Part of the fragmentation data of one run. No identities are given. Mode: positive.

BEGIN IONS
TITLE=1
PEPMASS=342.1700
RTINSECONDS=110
109.103 13
179.087 26
191.085 17
206.064 17
211.028 13
237.096 24
239.078 15
265.084 33
266.091 15
282.086 20
297.114 22
299.132 22
340.173 14
342.166 100
END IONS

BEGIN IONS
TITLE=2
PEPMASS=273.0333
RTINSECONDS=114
85.099 11
91.052 11
118.919 12
126.045 19
131.973 11
164.998 100
173.106 11
176.982 11
184.931 11
206.025 23
208.015 14
241.125 13
254.133 13
271.158 11
END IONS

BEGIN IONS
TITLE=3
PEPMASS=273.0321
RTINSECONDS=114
113.092 18
124.079 23
165.005 100
171.130 22
178.182 17
182.000 16
188.012 22
191.055 17
206.030 29
233.079 16
248.947 17
250.039 21
254.253 16
260.152 17
END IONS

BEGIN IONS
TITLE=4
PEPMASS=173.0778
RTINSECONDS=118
84.960 26
89.937 8
97.983 10
127.051 8
131.928 25
141.951 10
149.932 10
149.963 10
149.991 11
150.017 46
161.082 13
162.987 10
168.951 10
173.076 100
END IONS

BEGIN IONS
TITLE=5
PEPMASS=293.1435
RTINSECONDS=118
126.046 9
132.977 10
133.065 9
174.003 11
183.077 10
199.041 13
225.045 9
233.174 11
240.110 11
241.047 13
246.935 8
252.096 9
289.935 11
293.143 100
END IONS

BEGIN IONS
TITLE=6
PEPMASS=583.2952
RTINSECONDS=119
166.010 5
212.832 6
245.939 6
317.067 5
355.789 9
369.103 5
424.336 5
440.207 5
448.017 6
471.028 6
503.913 5
511.898 6
535.486 6
583.294 100
END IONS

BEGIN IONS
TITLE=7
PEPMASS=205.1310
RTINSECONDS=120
128.951 6
178.120 29
196.136 15
202.149 15
205.133 100
END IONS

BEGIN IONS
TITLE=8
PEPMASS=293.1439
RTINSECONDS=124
127.045 7
138.092 5
163.030 12
174.074 5
181.037 9
183.074 5
198.079 4
207.051 6
212.930 4
249.067 5
251.083 4
277.094 9
285.171 7
293.143 100
END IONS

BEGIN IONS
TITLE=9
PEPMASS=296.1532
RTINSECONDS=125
89.058 41
133.085 12
159.969 12
168.990 13
188.022 19
199.126 16
208.057 13
218.028 13
235.125 20
251.076 15
263.107 15
280.234 13
280.894 15
296.151 100
END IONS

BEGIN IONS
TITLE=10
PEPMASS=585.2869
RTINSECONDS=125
525.291 18
526.291 4
583.293 100
585.290 58
END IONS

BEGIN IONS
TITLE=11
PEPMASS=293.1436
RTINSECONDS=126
89.060 3
100.990 3
144.074 2
145.014 4
161.061 2
163.030 3
181.035 4
207.054 6
233.062 2
251.080 10
268.988 2
271.130 4
277.098 4
293.142 100
END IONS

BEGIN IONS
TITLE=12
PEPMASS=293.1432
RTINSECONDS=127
117.031 6
137.014 11
148.058 6
161.064 10
163.032 5
181.039 9
189.044 17
196.083 11
205.092 5
207.053 8
225.064 18
233.071 10
251.080 18
293.145 100
END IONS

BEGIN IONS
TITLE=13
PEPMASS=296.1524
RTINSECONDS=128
89.056 20
91.066 23
97.103 14
102.067 25
115.957 12
133.083 42
151.150 13
168.045 13
175.992 12
237.148 16
256.916 12
269.089 12
294.141 18
296.153 100
END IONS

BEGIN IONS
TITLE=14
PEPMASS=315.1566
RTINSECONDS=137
89.059 22
145.015 11
150.061 6
161.066 12
163.026 7
167.992 5
169.069 5
179.023 6
181.032 5
207.053 18
225.067 7
233.065 9
297.155 5
315.155 100
END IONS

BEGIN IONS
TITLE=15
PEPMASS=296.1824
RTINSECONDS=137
80.053 22
80.100 10
89.059 100
97.106 8
102.068 32
111.074 9
117.095 9
129.052 9
133.085 25
146.094 10
190.147 9
207.118 9
264.887 11
275.148 10
END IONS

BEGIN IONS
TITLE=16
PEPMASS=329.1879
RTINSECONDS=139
87.046 4
89.059 100
90.062 8
133.085 44
134.088 4
135.096 3
144.076 23
166.088 11
173.073 6
177.113 13
195.124 3
221.140 12
283.175 4
303.146 3
END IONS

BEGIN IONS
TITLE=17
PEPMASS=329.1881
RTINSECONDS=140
89.060 100
90.064 10
107.072 6
124.082 10
127.040 4
133.086 60
134.091 14
144.077 47
166.089 22
173.077 5
177.114 29
221.139 7
267.116 5
283.170 7
END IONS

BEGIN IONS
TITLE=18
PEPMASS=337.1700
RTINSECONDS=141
89.059 17
133.086 8
144.075 5
166.090 8
175.100 4
177.108 5
181.030 4
188.103 4
189.042 4
207.055 5
225.070 6
251.080 9
277.101 6
337.172 100
END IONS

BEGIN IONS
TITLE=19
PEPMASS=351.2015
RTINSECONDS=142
89.058 100
102.069 14
120.081 13
133.086 71
143.098 13
144.075 26
166.090 40
177.111 55
190.068 12
249.057 12
263.134 12
266.086 12
314.105 14
349.184 14
END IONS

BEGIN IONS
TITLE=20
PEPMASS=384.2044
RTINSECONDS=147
80.054 2
89.059 19
102.067 2
133.085 12
134.088 2
144.077 6
166.092 3
177.112 5
210.115 4
221.139 2
381.699 8
382.198 3
382.685 1
384.205 100
END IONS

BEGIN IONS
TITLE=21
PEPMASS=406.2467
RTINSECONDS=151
80.054 17
87.042 11
89.059 100
102.067 28
107.072 10
111.072 7
124.080 21
133.087 83
146.094 12
155.099 11
166.089 7
177.112 32
221.139 7
403.711 12
END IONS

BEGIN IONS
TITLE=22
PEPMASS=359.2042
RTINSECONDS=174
79.051 5
114.092 6
147.025 5
174.081 5
209.158 6
224.063 5
230.123 7
236.124 6
300.158 5
340.295 5
356.215 5
357.168 10
357.228 11
359.203 100
END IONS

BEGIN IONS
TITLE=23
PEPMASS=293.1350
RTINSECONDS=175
95.082 10
120.082 17
158.066 9
163.132 13
164.140 20
173.093 11
211.139 11
215.103 11
233.116 21
246.227 15
274.069 11
274.216 25
291.171 9
293.137 100
END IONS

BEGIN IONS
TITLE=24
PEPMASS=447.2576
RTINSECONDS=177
120.082 4
124.083 3
159.116 3
161.137 3
180.076 3
380.708 3
385.263 3
406.095 3
407.198 3
428.313 5
429.328 5
430.328 13
445.231 10
447.256 100
END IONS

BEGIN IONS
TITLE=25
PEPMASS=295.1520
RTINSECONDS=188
75.059 12
91.057 10
95.084 12
122.039 9
133.089 11
145.110 13
177.127 14
223.108 11
235.127 10
237.069 13
237.139 20
261.182 11
293.137 20
295.152 100
END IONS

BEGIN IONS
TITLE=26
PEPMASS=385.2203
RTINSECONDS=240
107.088 1
109.063 1
109.097 1
121.103 2
126.100 1
223.228 2
230.092 1
232.156 1
274.129 1
319.194 1
359.217 1
361.219 2
383.329 2
385.219 100
END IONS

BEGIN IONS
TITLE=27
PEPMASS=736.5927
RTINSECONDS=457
117.091 5
143.107 11
175.132 4
199.169 4
214.154 2
227.200 31
228.205 4
233.177 4
255.231 5
311.298 10
367.355 5
368.360 3
733.503 6
736.591 100
END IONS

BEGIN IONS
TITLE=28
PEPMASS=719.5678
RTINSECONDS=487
199.169 10
227.201 100
228.204 14
255.232 99
256.236 16
283.263 11
END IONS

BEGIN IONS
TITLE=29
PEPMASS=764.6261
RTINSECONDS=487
117.091 1
153.099 1
175.131 1
199.167 1
202.178 1
227.202 14
255.232 15
256.239 4
283.267 2
309.279 1
311.292 1
720.573 1
761.523 1
764.625 100
END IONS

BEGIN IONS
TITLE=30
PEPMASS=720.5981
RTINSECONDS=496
199.170 2
203.180 1
227.200 17
228.203 3
255.231 15
283.266 2
284.265 1
306.133 3
308.292 1
309.276 3
311.294 4
396.389 2
497.276 2
720.598 100
END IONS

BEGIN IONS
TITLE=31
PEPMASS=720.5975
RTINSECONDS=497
199.168 10
216.140 3
227.201 18
255.233 19
256.241 4
273.200 3
283.257 5
309.277 4
311.295 4
395.391 9
577.524 3
607.388 4
663.445 3
720.600 100
END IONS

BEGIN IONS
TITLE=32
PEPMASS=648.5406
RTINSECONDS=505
199.168 4
227.200 98
228.204 13
255.232 100
256.235 16
283.264 7
648.543 14
END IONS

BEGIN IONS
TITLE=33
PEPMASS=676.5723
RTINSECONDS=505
87.045 2
119.085 2
135.027 2
177.086 3
199.171 2
213.172 2
227.201 28
228.208 2
255.232 31
257.240 2
307.258 2
311.297 5
502.570 2
676.573 100
END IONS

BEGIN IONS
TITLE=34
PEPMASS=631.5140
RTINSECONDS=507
171.136 5
199.169 33
200.175 4
227.200 100
228.204 19
255.232 100
256.234 13
283.264 37
284.266 9
311.296 6
END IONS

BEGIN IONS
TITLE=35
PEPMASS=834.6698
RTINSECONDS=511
227.201 100
228.204 18
283.263 8
309.278 98
310.282 16
311.289 4
312.292 3
834.667 36
END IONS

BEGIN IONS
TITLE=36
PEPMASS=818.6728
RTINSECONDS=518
87.044 2
227.199 23
283.261 3
284.243 2
309.281 13
310.281 3
311.296 6
312.292 2
814.608 3
814.674 2
815.543 2
815.597 2
816.631 2
818.672 100
END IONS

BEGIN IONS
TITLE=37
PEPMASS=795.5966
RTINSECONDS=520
87.045 1
227.199 5
228.204 4
255.234 1
283.263 5
309.280 5
310.283 2
311.290 2
312.296 2
792.661 5
793.507 2
793.651 36
795.597 100
END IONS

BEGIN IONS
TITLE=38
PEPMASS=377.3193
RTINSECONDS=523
81.067 24
83.084 19
85.095 13
125.134 13
143.084 17
157.098 19
211.150 18
247.144 16
253.192 19
264.139 13
293.223 19
307.244 17
357.213 14
377.317 100
END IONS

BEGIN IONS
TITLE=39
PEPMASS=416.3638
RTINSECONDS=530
122.072 3
123.081 4
150.068 9
151.075 69
152.079 7
177.090 7
191.106 15
205.121 7
416.364 100
END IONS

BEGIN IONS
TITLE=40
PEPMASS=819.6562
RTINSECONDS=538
227.201 100
228.204 13
255.232 27
256.236 4
283.264 25
284.266 5
311.295 81
312.298 20
END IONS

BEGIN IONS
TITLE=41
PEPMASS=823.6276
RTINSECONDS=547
227.199 2
255.232 4
256.236 2
283.262 1
309.279 3
310.280 2
311.294 2
819.676 2
820.688 16
821.693 10
823.628 100
END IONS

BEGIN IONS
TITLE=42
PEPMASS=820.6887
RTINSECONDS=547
227.203 13
255.232 95
256.236 13
283.263 9
309.280 87
310.282 14
311.294 11
818.672 39
820.688 100
END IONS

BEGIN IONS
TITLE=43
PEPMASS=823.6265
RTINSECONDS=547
227.203 2
255.231 3
256.237 2
283.257 1
309.275 2
310.280 3
311.289 2
541.371 1
819.674 2
820.597 1
820.683 17
821.400 1
821.687 8
823.627 100
END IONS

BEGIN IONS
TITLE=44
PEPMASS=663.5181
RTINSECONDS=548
177.118 3
184.213 3
244.171 3
262.256 11
263.259 6
268.176 4
309.277 10
311.295 8
360.285 4
370.094 3
616.602 3
646.605 3
661.576 5
663.514 100
END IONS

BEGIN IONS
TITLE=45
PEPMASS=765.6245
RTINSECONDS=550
160.117 1
177.058 1
255.226 1
283.266 3
284.272 2
311.287 2
314.296 1
361.254 1
483.355 1
586.459 1
762.587 2
763.505 2
763.607 2
765.622 100
END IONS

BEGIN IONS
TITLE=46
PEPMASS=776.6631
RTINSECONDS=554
227.199 9
255.233 28
256.233 7
257.244 2
283.261 6
309.281 28
310.279 6
311.295 6
497.352 2
693.991 3
736.030 2
773.585 3
774.641 8
776.660 100
END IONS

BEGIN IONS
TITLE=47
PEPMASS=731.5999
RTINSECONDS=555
227.200 100
228.204 18
255.232 46
256.237 9
283.263 64
284.264 8
311.254 3
311.294 91
312.298 20
END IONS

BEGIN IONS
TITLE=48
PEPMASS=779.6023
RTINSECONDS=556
87.043 1
114.093 2
171.120 1
227.202 2
239.109 2
255.228 5
298.278 2
311.293 3
322.937 1
495.266 1
693.976 3
776.656 17
777.661 8
779.601 100
END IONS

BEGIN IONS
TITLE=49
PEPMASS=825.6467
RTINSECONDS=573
95.088 1
283.264 3
284.267 2
569.416 1
808.668 1
821.685 2
822.673 1
822.706 1
823.541 1
825.642 100
END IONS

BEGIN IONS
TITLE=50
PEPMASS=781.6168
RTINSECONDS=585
256.232 1
281.182 1
283.263 2
284.273 1
404.192 1
462.227 1
521.510 1
752.851 1
777.660 1
777.745 1
778.633 1
779.529 1
779.631 1
781.616 100
END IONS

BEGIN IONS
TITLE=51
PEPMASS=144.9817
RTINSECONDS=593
121.966 100
122.020 3
131.958 14
144.982 31
END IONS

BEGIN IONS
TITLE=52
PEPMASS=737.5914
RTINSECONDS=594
283.261 1
309.273 1
733.645 1
734.656 1
735.478 1
737.591 100
END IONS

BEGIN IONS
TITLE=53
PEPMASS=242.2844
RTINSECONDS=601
78.563 16
99.080 13
182.155 16
242.287 100
END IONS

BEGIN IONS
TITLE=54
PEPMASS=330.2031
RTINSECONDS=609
83.059 13
90.976 14
108.068 18
124.087 67
148.087 29
150.065 14
165.113 44
207.123 100
208.118 18
211.162 13
218.865 12
230.140 27
231.125 12
305.185 14
END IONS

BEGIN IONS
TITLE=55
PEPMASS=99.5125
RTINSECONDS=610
87.001 11
89.003 10
90.948 5
96.010 11
97.011 100
98.006 12
END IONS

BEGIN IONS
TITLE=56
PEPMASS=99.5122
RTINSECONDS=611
74.941 14
87.004 34
88.006 78
90.947 15
92.948 12
96.009 18
97.009 100
END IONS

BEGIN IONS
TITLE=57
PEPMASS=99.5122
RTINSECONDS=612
87.004 29
88.003 33
92.946 6
93.954 6
96.010 22
96.888 9
97.009 100
97.058 4
END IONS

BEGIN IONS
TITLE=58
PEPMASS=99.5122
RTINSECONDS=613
80.001 5
87.004 14
88.004 31
92.949 8
96.009 24
97.009 100
END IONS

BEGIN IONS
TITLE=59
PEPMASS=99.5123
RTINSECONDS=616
87.005 100
88.004 7
88.022 6
96.009 75
97.009 47
END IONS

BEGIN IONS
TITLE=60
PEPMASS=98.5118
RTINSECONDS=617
74.997 17
86.007 17
87.001 81
88.006 13
95.010 25
96.008 100
97.008 32
END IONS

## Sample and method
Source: Homo sapiens
Acquired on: maXis
Sample: extract: 90% ethanol; method: RP C18 LC-MS/MS positive, maXis qTOF; material: feces (swab extract)
Project: AMG 500 antibiotics 09222016
Keywords: Fecal, American Gut, antibiotic
MassIVE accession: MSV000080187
